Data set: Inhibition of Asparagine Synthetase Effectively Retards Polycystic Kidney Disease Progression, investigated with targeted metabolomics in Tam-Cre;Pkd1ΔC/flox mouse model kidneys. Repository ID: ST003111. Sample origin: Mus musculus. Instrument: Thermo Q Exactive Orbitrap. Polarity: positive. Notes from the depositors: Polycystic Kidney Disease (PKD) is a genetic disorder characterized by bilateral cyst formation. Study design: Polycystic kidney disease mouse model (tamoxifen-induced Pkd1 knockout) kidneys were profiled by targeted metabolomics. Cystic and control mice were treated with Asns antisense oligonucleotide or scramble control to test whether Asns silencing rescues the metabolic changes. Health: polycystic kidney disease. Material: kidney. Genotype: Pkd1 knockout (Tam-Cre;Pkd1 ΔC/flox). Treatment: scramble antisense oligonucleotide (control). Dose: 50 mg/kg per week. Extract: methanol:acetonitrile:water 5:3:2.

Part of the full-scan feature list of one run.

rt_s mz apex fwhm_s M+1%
124 342.780 1.3e5 5 -
124 199.169 1.1e5 3 -
124 298.144 2.0e5 1 -
124 290.284 1.9e5 2 -
124 157.122 8.7e4 5 -
124 422.732 8.5e4 3 -
124 214.253 1.4e6 2 17
124 310.162 5.9e5 4 43
124 317.660 5.0e5 1 29
124 297.146 4.0e5 2 -
124 306.152 3.3e5 2 34
124 537.315 3.1e5 2 66
124 538.316 3.0e5 1 -
124 136.022 2.5e5 2 -
124 149.023 2.1e5 1 -
124 318.658 2.0e5 2 -
124 534.295 1.7e5 2 -
124 155.107 1.7e5 2 -
124 223.096 1.4e5 1 -
124 225.196 9.2e4 1 -
124 720.554 8.3e4 7 -
124 678.916 7.3e4 1 79
124 155.994 7.3e4 5 -
124 341.262 6.6e4 5 -
124 546.353 1.1e6 3 30
124 523.300 4.6e5 1 50
124 446.327 4.4e5 1 -
124 124.086 3.0e5 2 -
124 275.633 2.4e5 2 -
124 676.419 2.3e5 2 45
124 211.133 2.3e5 2 -
124 331.676 1.6e5 2 -
124 320.167 1.3e5 3 -
124 806.551 1.3e5 2 -
124 666.415 1.2e5 2 60
124 124.336 8.5e4 2 -
125 89.507 1.4e6 1 -
125 316.660 7.2e5 2 24
125 270.316 3.3e5 1 -
125 330.675 3.1e5 2 26
125 466.352 2.8e5 1 -
125 478.328 2.0e5 3 -
125 161.154 1.8e5 1 -
125 295.149 1.7e5 2 -
125 307.150 1.5e5 2 -
125 131.094 1.1e5 3 -
125 349.329 9.6e4 8 -
125 114.091 7.1e4 3 -
125 313.321 7.1e4 1 -
125 422.327 1.5e6 2 25
125 69.070 1.4e6 2 -
125 154.990 1.1e6 6 -
125 143.143 4.7e5 2 -
125 311.162 2.0e5 4 -
125 105.091 1.7e5 1 -
125 87.081 1.5e5 1 -
125 269.211 1.3e5 5 -
125 786.656 1.3e5 14 -
125 318.279 1.1e5 2 -
125 718.538 9.1e4 14 -
125 152.071 8.7e4 1 -
125 261.110 7.6e4 1 -
125 540.366 1.7e5 2 -
125 374.326 1.4e5 1 -
125 332.262 1.1e5 1 -
125 128.107 1.0e5 2 -
125 816.704 7.5e4 9 -
125 343.188 6.7e4 1 -
125 681.431 6.7e4 2 -
126 250.178 2.8e5 2 -
126 193.159 1.4e5 2 -
126 175.148 8.0e4 2 -
126 213.146 1.2e6 1 -
126 113.071 6.1e5 2 -
126 338.261 3.3e5 4 36
126 260.222 2.0e5 2 -
126 284.295 1.9e5 2 -
126 430.222 1.8e5 1 -
126 211.169 1.5e5 3 -
126 289.139 8.2e4 1 -
126 240.269 1.4e6 2 17
126 272.258 1.3e6 1 17
126 223.064 1.1e6 1 -
126 191.164 4.9e5 1 -
126 302.284 4.0e5 2 -
126 255.159 3.1e5 1 -
126 272.295 2.0e5 1 -
126 432.238 1.8e5 2 -
126 466.222 1.4e5 1 -
126 224.063 1.4e5 1 -
126 267.123 1.3e5 1 -
126 115.112 8.6e4 1 -
126 404.207 1.1e6 1 25
126 409.162 3.2e5 1 -
126 264.269 1.2e5 2 -
126 814.631 1.1e5 14 -
126 753.562 8.7e4 11 -
126 121.065 8.1e4 1 -
126 355.278 7.8e4 7 -
127 302.306 1.1e6 2 17
127 76.075 8.5e5 1 -
127 328.137 7.5e5 2 21
127 582.378 3.7e5 2 28
127 76.326 2.3e5 1 -
127 622.408 2.0e5 4 -
127 813.685 1.8e5 11 39
127 76.075 1.8e5 2 -
127 221.074 1.7e5 1 -
127 351.283 1.3e5 11 -
127 109.065 1.3e5 2 -
127 721.594 1.2e5 13 -
127 676.456 9.9e4 6 -
127 820.585 9.5e4 4 -
127 772.585 8.6e4 12 -
127 91.054 1.1e6 2 -
127 768.590 1.0e6 14 49
127 750.544 6.9e5 15 64
127 830.570 5.7e5 12 -
127 746.607 5.4e5 14 47
127 279.093 4.1e5 1 -
127 305.312 4.0e5 2 -
127 212.237 3.7e5 1 -
127 180.138 2.6e5 4 -
127 151.075 2.5e5 1 -
127 151.112 2.3e5 2 -
127 153.127 2.1e5 2 -
127 730.538 1.7e5 11 47
127 397.324 1.4e5 4 -
127 199.180 1.3e5 9 -
127 550.278 1.3e5 4 -
127 135.080 1.1e5 3 -
127 574.278 1.0e5 4 -
127 90.008 9.5e4 5 -
127 703.474 9.1e4 2 -
127 433.265 8.4e4 4 -
127 767.542 1.7e6 14 70
127 113.071 1.6e6 1 -
127 790.539 1.4e6 13 55
127 206.067 1.1e6 1 -
127 832.586 1.1e6 14 57
127 816.591 1.1e6 12 57
127 724.528 1.0e6 14 -
127 86.953 8.5e5 13 -
127 353.230 7.8e5 1 -
127 89.619 7.5e5 12 -
127 472.342 7.4e5 1 26
127 794.606 7.3e5 14 62
127 295.227 7.3e5 1 31
127 854.570 6.0e5 9 61
127 303.174 6.0e5 2 -
127 313.238 5.9e5 1 -
127 748.528 5.1e5 10 -
127 756.554 4.9e5 16 51
127 820.622 4.5e5 10 40
127 790.574 4.4e5 14 56
127 780.555 4.3e5 14 52
127 78.175 4.3e5 7 -
127 811.669 4.2e5 13 -
127 744.590 3.6e5 10 56
127 87.064 3.6e5 13 -
127 89.731 3.5e5 13 -
127 773.531 3.3e5 11 -
127 785.653 2.9e5 12 -
127 744.555 2.6e5 14 -
127 130.522 2.6e5 3 -
127 177.164 2.4e5 1 -
127 89.843 2.3e5 12 -
127 579.361 2.2e5 2 57
127 792.591 2.2e5 15 63
127 84.510 2.2e5 14 -
127 81.619 2.1e5 13 -
127 601.876 1.8e5 1 -
127 87.401 1.7e5 13 -
127 601.374 1.4e5 2 -
127 506.359 1.4e5 4 -
127 90.067 1.4e5 14 -
127 732.611 1.4e5 2 -
127 623.387 1.3e5 2 -
127 82.281 1.2e5 9 -
127 702.471 1.2e5 4 -
127 726.535 1.2e5 9 -
127 536.338 1.1e5 1 -
127 581.839 1.0e5 2 -
127 344.316 9.7e4 2 -
127 89.955 9.5e4 14 -
127 84.621 8.7e4 13 -
127 526.388 8.1e4 2 -
127 89.843 7.7e4 15 -
127 90.179 7.2e4 7 -
127 778.575 3.6e5 11 52
127 557.348 3.1e5 2 83
127 76.039 3.1e5 11 -
127 836.617 2.4e5 14 56
127 185.154 2.1e5 1 -
127 716.523 1.7e5 13 -
127 759.637 1.6e5 2 -
127 559.826 1.4e5 2 -
127 409.724 1.3e5 4 -
127 203.201 1.2e5 1 -
128 242.284 2.5e5 2 -
128 397.724 1.7e5 14 43
128 538.315 1.6e5 2 -
128 534.327 1.4e5 1 -
128 698.439 1.2e5 2 -
128 571.035 1.1e5 1 -
128 181.122 1.0e5 2 -
128 623.411 9.0e4 4 -
128 124.087 1.4e6 2 -
128 513.322 4.8e5 2 43
128 535.335 3.3e5 2 53
128 515.800 2.4e5 2 -
128 406.338 9.4e4 4 -
128 141.085 8.5e4 2 -
128 74.096 1.2e6 6 -
128 468.368 2.5e5 1 -
129 491.309 5.2e5 2 49
129 469.296 4.5e5 2 56
129 348.326 2.7e5 1 -
129 493.786 1.8e5 2 92
129 558.421 1.4e5 1 -
129 115.087 8.1e4 4 -
129 775.547 7.4e4 2 -
129 299.183 7.7e5 1 14
129 178.123 6.3e5 2 -
129 198.185 6.3e5 1 14
129 171.138 5.6e5 2 -
129 311.185 5.2e5 1 18
129 327.008 5.2e5 1 -
129 329.005 4.2e5 1 -
129 294.227 4.1e5 2 -
129 277.201 4.1e5 1 -
129 115.050 3.7e5 5 -
129 831.573 3.1e5 12 -
129 544.338 3.1e5 2 33
129 225.196 3.0e5 1 -
129 103.087 2.5e5 13 -
129 471.773 2.1e5 2 65
129 876.531 1.9e5 2 61
129 449.760 1.8e5 2 76
129 288.641 1.7e5 3 -
129 752.559 1.4e5 10 -
129 447.283 1.4e5 1 -
129 815.578 1.3e5 8 -
129 920.558 1.3e5 2 -
129 322.259 1.2e5 2 -
129 334.310 1.0e5 1 -
129 548.371 9.5e4 2 -
129 806.532 9.3e4 4 -
129 106.086 8.7e4 1 -
129 72.044 8.5e4 2 -
129 743.541 7.9e4 9 -
129 717.526 7.9e4 5 -
129 266.284 5.9e5 3 19
129 87.092 5.4e5 1 -
129 126.103 4.7e5 1 -
129 128.118 4.5e5 1 -
129 111.092 4.5e5 1 -
129 386.326 4.2e5 2 30
129 474.358 3.8e5 2 43
129 97.076 3.7e5 1 -
129 832.506 2.3e5 2 63
129 112.087 2.2e5 2 -
129 95.061 1.8e5 2 -
129 131.974 8.6e4 11 -
129 431.206 7.5e4 2 -
129 387.193 1.6e6 2 21
129 194.154 6.2e5 2 10
129 404.220 2.5e5 1 -
129 409.175 2.3e5 1 -
129 384.322 1.2e5 1 -
130 393.286 4.5e5 1 20
130 376.259 3.1e5 1 -
130 788.480 3.0e5 2 44
130 398.241 1.7e5 1 -
130 749.409 1.1e5 2 -
130 127.112 8.1e4 5 -
130 594.377 1.0e6 3 31
130 744.453 4.9e5 1 48
130 550.387 3.5e5 4 33
130 284.295 1.1e5 2 -
130 235.133 1.1e5 1 -
130 838.547 1.1e5 1 -
130 255.582 1.1e5 1 -
130 460.269 1.0e6 1 28
130 437.193 9.2e5 1 24
130 458.254 6.9e5 1 31
130 494.254 6.9e5 1 31
130 772.528 6.2e5 11 -
130 700.427 5.5e5 1 40
130 656.401 4.9e5 1 42
130 177.055 3.6e5 1 -
130 149.023 3.2e5 1 -
130 254.284 2.6e5 2 -
130 778.539 2.3e5 11 49
130 814.575 2.2e5 11 -
130 223.096 2.2e5 1 -
130 256.300 1.9e5 3 -
130 151.112 1.8e5 2 -
130 453.167 1.6e5 1 -
130 177.127 1.6e5 1 -
130 281.138 1.5e5 1 -
130 119.086 1.5e5 5 -
130 705.383 1.4e5 2 -
130 777.562 1.2e5 19 -
130 272.295 1.2e5 2 -
130 856.576 1.1e5 8 -
130 659.482 1.1e5 3 68
130 135.080 8.3e4 1 -
130 766.575 7.4e4 2 -
130 440.358 7.0e4 2 -
130 790.623 6.8e4 4 -
130 255.196 6.7e4 2 -
130 612.374 3.9e5 1 30
130 295.190 1.9e5 1 -
130 330.337 1.7e5 3 -
130 249.206 1.5e5 1 -
130 271.188 1.2e5 1 -
130 661.356 1.2e5 1 -
130 637.970 8.8e4 4 -
131 617.330 9.7e4 2 -
131 227.201 8.9e4 1 -
131 568.349 2.0e5 1 38
131 573.303 9.6e4 1 -
131 172.170 2.6e5 1 -
131 524.322 2.0e5 1 -
131 318.316 1.9e5 2 -
131 606.377 1.8e5 3 27
131 412.342 1.6e5 2 -
131 317.189 1.5e5 2 -
131 362.236 7.8e4 2 -
131 298.347 4.2e5 2 22
131 263.081 2.6e5 1 -
131 455.385 2.1e5 1 -
131 480.296 1.4e5 1 -
131 616.463 1.0e5 2 -
131 366.292 1.0e5 8 -
131 542.426 9.0e4 5 -
131 586.453 7.0e4 5 -
131 373.295 7.0e4 1 -
132 450.358 1.3e6 2 30
132 454.374 1.0e5 2 -
132 201.185 1.0e5 3 -
132 498.400 9.1e4 5 -
132 297.076 1.3e5 2 -
132 319.058 6.8e4 1 -
132 286.310 4.3e5 3 17
132 666.434 4.0e5 3 34
132 637.468 1.2e5 4 -
132 459.329 6.6e4 4 -
133 100.040 2.4e5 4 -
133 99.014 1.1e5 3 -
133 410.348 1.0e5 3 -
133 121.064 1.0e5 3 -
133 517.353 9.0e4 1 -
133 153.127 7.2e4 8 -
133 188.093 6.9e4 3 -
133 371.327 1.3e6 2 21
133 110.071 1.0e6 3 6
133 284.168 2.3e5 2 -
133 256.227 1.2e5 2 -
133 268.264 7.2e4 2 -
133 212.201 2.2e5 1 -
133 473.327 8.8e4 1 -
133 432.258 7.1e4 6 -
133 390.337 6.7e4 2 -
133 281.295 1.1e5 4 -
133 88.509 9.2e4 13 -
133 544.406 8.4e4 1 -
134 191.143 2.1e5 1 -
134 626.169 7.5e4 2 -
134 500.379 1.0e5 2 -
134 452.358 7.2e4 3 -
134 110.071 1.2e6 1 -
134 99.055 1.1e6 4 -
134 444.368 9.4e5 3 29
134 101.071 9.0e5 5 -
134 97.076 6.0e5 5 -
134 74.060 4.6e5 15 -
134 111.092 4.5e5 5 -
134 122.071 4.1e5 4 -
134 100.063 1.7e5 4 -
134 96.056 1.6e5 4 -
134 138.066 1.3e5 3 -
134 96.068 1.3e5 3 -
134 165.077 9.2e4 8 -
134 625.918 8.1e4 2 -
134 603.905 8.1e4 1 -
134 367.332 8.0e4 1 -
134 195.123 6.6e4 5 -
134 212.616 3.3e5 1 -
134 310.235 2.3e5 1 -
134 615.455 2.0e5 4 58
134 87.055 1.8e5 12 -
134 456.353 1.6e5 1 -
134 412.327 1.1e5 1 -
134 604.156 1.0e5 2 -
134 223.064 9.6e4 1 -
134 90.008 9.2e4 2 -
134 337.105 8.9e4 1 -
134 223.169 8.4e4 2 -
